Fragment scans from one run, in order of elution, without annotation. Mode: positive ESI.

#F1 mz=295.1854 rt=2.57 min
70.0702	118
84.0499	347
84.0861	272
86.1026	243
107.0548	589
110.0755	204
112.0921	202
113.0760	203
120.0852	999
121.0888	88
122.0779	146
123.0869	120
127.1276	103
129.1068	243
130.0910	162
136.0796	145
137.0663	101
147.1190	184
155.1219	201
161.1087	106
166.0910	321
173.1327	92
175.1236	141
206.1207	154
218.1215	176
235.0930	76
252.1084	78
277.1661	223

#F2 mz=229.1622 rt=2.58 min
69.0763	79
70.0716	326
84.0877	37
86.1021	788
87.1053	41
116.0756	999
117.0792	42

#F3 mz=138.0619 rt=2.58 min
78.0397	369
79.0479	256
80.0559	42
95.0424	34
96.0497	315
97.0520	17
108.0492	121
109.0541	17
110.0634	20
111.0361	35
124.0434	103
136.0449	25
138.0596	999

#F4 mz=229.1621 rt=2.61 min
69.0762	32
70.0717	302
72.0870	63
86.1021	632
116.0754	999
117.0790	39

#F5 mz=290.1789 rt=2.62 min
70.0708	219
72.0865	268
74.0670	246
84.0502	222
84.0877	219
86.1021	513
103.0586	53
110.0764	159
113.0755	69
120.0850	639
129.1074	139
130.0907	171
131.0861	143
132.1068	554
136.0816	79
143.1219	999
144.1242	59
147.1170	234
148.1196	72
158.0956	89
159.0803	208
171.1188	91
175.0944	71
175.1229	121
189.1293	193
217.1014	76
244.1690	228
272.1742	62

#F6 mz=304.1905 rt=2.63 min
72.0876	177
74.0669	374
84.0500	132
84.0865	240
85.0339	652
86.1019	640
97.0695	193
100.0806	879
101.0763	177
102.0965	203
110.0762	421
115.0798	245
125.0646	895
127.0924	151
130.0913	206
132.1065	627
136.0815	145
137.1127	125
143.0751	228
144.1070	271
145.1017	999
146.0865	168
156.0813	184
173.0953	143
203.1435	183
227.0969	146
233.1529	279
245.1066	131

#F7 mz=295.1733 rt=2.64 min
70.0720	67
72.0868	55
84.0495	50
84.0862	180
86.1022	999
87.1066	43
91.0593	38
107.0537	60
110.0773	105
116.0747	31
119.0548	91
120.0858	242
123.0484	91
129.1073	80
130.0928	170
136.0801	407
137.0642	112
137.0831	50
147.0473	112
147.1171	104
150.0841	31
155.1220	41
162.0621	32
165.0597	235
175.1207	49
182.0854	154
201.1289	52
236.1357	63

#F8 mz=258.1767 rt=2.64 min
70.0720	212
72.0876	319
84.0502	620
84.0866	144
86.1020	926
91.0596	87
101.0765	206
110.0768	201
110.1033	97
112.0915	237
115.0919	106
116.0753	404
120.0864	99
130.1010	282
132.1057	96
138.0966	683
142.1023	109
144.0871	167
155.1232	244
158.0971	595
159.0969	208
170.0640	142
175.1231	720
176.1248	90
182.1339	331
183.1165	999
184.1234	102
200.1425	381

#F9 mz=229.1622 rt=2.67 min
70.0719	265
72.0872	316
86.1025	536
116.0757	999
117.0789	39
132.1074	33

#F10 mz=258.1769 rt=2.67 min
70.0713	218
72.0870	233
83.0665	111
84.0506	535
84.0875	55
86.1025	795
87.1059	58
101.0770	103
110.0741	58
110.1003	66
112.0915	137
116.0759	360
129.0698	105
130.1005	130
136.0816	56
138.0960	574
139.0979	79
142.1021	163
144.0843	70
155.1223	256
158.0967	410
159.0979	84
170.0626	86
175.1235	680
182.1337	431
183.1172	999
184.1195	96
200.1453	253

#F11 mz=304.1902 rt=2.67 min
74.0670	204
84.0868	148
85.0342	669
86.1026	414
97.0707	278
100.0811	309
101.0761	125
110.0753	205
115.0807	260
125.0652	999
130.0923	119
132.1068	295
136.0824	67
137.1111	142
143.0748	463
144.1072	309
145.1012	531
146.0888	116
147.1160	70
156.0815	70
173.0968	131
199.1014	92
221.1693	98
227.0954	325
233.1546	88
245.1066	170
258.1143	62
264.2114	104

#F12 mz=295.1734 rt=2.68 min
69.0760	70
70.0731	62
84.0867	153
86.1023	999
91.0603	40
107.0547	35
110.0760	70
116.0754	30
119.0565	74
120.0858	132
123.0487	65
124.0473	33
129.1066	70
130.0923	148
136.0808	430
137.0629	84
137.0813	33
147.0498	61
147.1178	88
156.0818	37
165.0584	183
175.1235	35
182.0854	129
236.1302	58

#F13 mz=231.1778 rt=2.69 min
70.0716	366
72.0871	802
86.1023	592
116.0756	999
117.0783	59
132.1060	63

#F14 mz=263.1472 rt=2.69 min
70.0715	380
72.0865	55
84.0509	46
84.0874	80
86.1022	90
110.0766	75
118.0695	35
120.0863	140
130.0926	45
132.0844	69
137.0645	999
142.0703	57
144.0846	74
145.0328	44
156.0822	34
159.0958	94
170.0639	167
179.0757	46
188.0745	60
250.1462	77

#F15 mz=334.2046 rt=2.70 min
74.0658	172
84.0501	122
86.1021	279
102.0601	280
110.0771	92
112.0809	128
113.0754	57
129.1078	51
130.0911	999
132.1067	295
136.0809	130
141.0716	57
155.0852	129
157.1016	176
159.0803	57
169.1386	54
173.0962	295
175.1125	324
185.0941	44
185.1699	51
187.1111	58
187.1479	73
197.1330	128
203.1067	51
215.1434	50
233.1534	182
243.1402	85
272.1672	97

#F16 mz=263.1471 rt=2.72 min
70.0716	999
72.0857	39
84.0509	52
84.0875	78
86.1022	125
107.0547	50
110.0765	253
120.0857	357
121.0894	61
122.0773	42
129.1071	75
130.0931	81
132.0853	66
136.0835	54
137.0642	478
142.0686	78
144.0868	73
147.1143	61
151.0813	51
159.0973	60
166.0951	39
167.0960	61
170.0646	416
171.0680	84
188.0760	73
222.0876	37
239.1160	102
263.1454	54

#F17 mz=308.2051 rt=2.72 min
84.0864	74
86.1019	71
110.0765	70
129.1081	54
130.0921	51
136.0817	45
137.1120	999
138.1156	84
156.0828	38
203.1589	38
205.1724	51
220.1838	108
221.1689	383
222.1713	63
222.2005	71
262.1949	152
264.2110	736
265.2137	88
266.1898	342
267.1935	32
290.1895	46

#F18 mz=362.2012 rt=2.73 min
74.0654	104
84.0498	196
84.0878	78
86.1014	212
101.0765	133
102.0606	239
110.0769	200
120.0861	95
129.1076	84
130.0906	78
132.1064	244
136.0818	81
140.0759	604
141.0751	168
142.0904	66
147.1166	67
156.0811	68
158.0857	252
159.0804	88
167.0843	107
168.0699	153
185.0962	230
197.1320	270
203.1071	999
231.0999	170
232.1735	112
243.1373	265
283.1317	87

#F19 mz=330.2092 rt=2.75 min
70.0718	517
84.0874	217
86.1024	747
110.0769	780
116.0755	175
120.0856	130
127.0915	118
129.1086	130
130.0914	145
132.1072	146
136.0797	155
141.1077	117
147.1190	141
152.0778	171
156.0837	294
169.1050	161
173.0971	314
183.1527	115
186.1264	138
187.1108	187
198.0788	122
199.1120	119
201.1288	108
217.1225	999
229.1568	337
253.0979	144
282.1847	846
328.1907	347

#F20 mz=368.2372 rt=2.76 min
72.0868	97
84.0875	51
86.1031	57
93.0510	51
110.0763	999
114.0976	51
120.0862	112
124.0451	103
129.1059	56
130.0899	78
136.0804	213
156.0829	64
158.0963	57
159.1161	269
162.0595	767
163.0643	57
164.1225	289
165.0607	59
175.1242	53
178.1398	129
182.0872	91
190.0535	88
208.0646	61
209.1438	377
210.1466	52
223.1121	65
223.1588	194
237.1389	117

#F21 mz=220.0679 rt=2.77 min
70.0701	94
84.0877	72
86.1016	207
103.0602	264
104.0552	281
105.0622	357
110.0773	131
116.0574	73
116.0755	61
120.0860	593
130.0713	163
131.0543	61
132.0512	137
133.0565	999
134.0635	117
135.0360	167
143.0785	104
144.0858	227
145.0889	607
146.0296	101
146.0930	63
148.0770	96
158.0648	65
160.0443	212
161.0512	778
175.1215	107
176.0762	92
178.0541	307

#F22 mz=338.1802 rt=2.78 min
70.0728	189
72.0875	355
84.0491	93
84.0863	344
86.1017	218
110.0759	380
116.0768	84
120.0854	316
123.0512	95
129.1064	270
130.0716	293
130.0904	199
136.0810	999
137.0629	101
137.0834	103
147.1168	332
156.0829	110
158.0936	86
165.0590	271
169.1372	156
175.1238	159
182.0868	472
193.1000	174
197.1338	123
204.1349	90
208.0611	80
239.1077	118
281.1511	91

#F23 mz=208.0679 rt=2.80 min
116.0548	132
134.0649	157
144.0492	229
148.0444	73
162.0596	999
163.0625	70

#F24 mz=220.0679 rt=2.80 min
70.0719	94
84.0871	67
86.1007	96
103.0589	297
104.0544	355
105.0627	306
107.0542	190
110.0776	215
120.0860	344
121.0911	64
130.0690	231
132.0476	96
133.0571	999
134.0592	73
135.0353	222
137.1150	50
144.0838	168
145.0895	237
146.0305	137
150.0600	54
160.0447	290
161.0517	814
162.0565	117
175.1239	85
176.0758	100
178.0536	365
194.0644	53
205.1384	56

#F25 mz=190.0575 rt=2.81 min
89.0447	67
92.0547	54
107.0550	35
116.0542	370
117.0590	33
134.0639	190
135.0693	31
144.0489	436
145.0505	37
148.0441	73
162.0598	999
163.0632	75

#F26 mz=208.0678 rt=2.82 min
116.0543	137
134.0650	168
144.0493	277
148.0441	85
162.0596	999
163.0627	63

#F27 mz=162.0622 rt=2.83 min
79.0599	36
89.0440	391
90.0456	33
91.0596	39
105.0503	61
106.0704	76
107.0544	122
116.0543	999
117.0604	108
133.0568	74
134.0649	369
135.0674	32
144.0498	685
145.0538	83
162.0598	450

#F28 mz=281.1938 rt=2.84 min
84.0869	55
86.1018	278
110.0750	44
120.0862	32
129.1061	38
130.0906	60
137.0646	999
138.0668	75
147.0960	77
147.1165	54
162.0608	70
179.0747	31

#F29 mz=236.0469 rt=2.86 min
84.0873	52
86.1019	47
104.0576	49
105.0630	132
107.0534	62
110.0759	55
116.0566	90
120.0859	41
130.0673	41
130.0906	44
133.0569	565
134.0650	111
135.0357	65
144.0489	137
146.0283	58
148.0446	57
148.0800	54
150.0590	60
160.0439	173
161.0518	999
162.0598	745
163.0641	90
164.0400	59
176.0746	140
178.0539	631
210.0472	80
220.0323	42
228.0572	48

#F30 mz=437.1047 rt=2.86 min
162.0596	283
163.0623	42
190.0537	44
208.0642	50
230.0463	999
231.0492	118
264.0228	56
282.0325	137

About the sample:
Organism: Mus musculus
MS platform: impact
Preparation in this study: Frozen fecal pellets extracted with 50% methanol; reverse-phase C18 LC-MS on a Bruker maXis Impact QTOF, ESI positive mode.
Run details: time: day 14 post-infection; material: feces; infection phase: post; extract: 50% methanol; health: healthy; latitude and longitude as deposited: 32.84 N, 117.26 W; treatment: uninfected control; method: LC-MS C18 positive ESI, maXis Impact
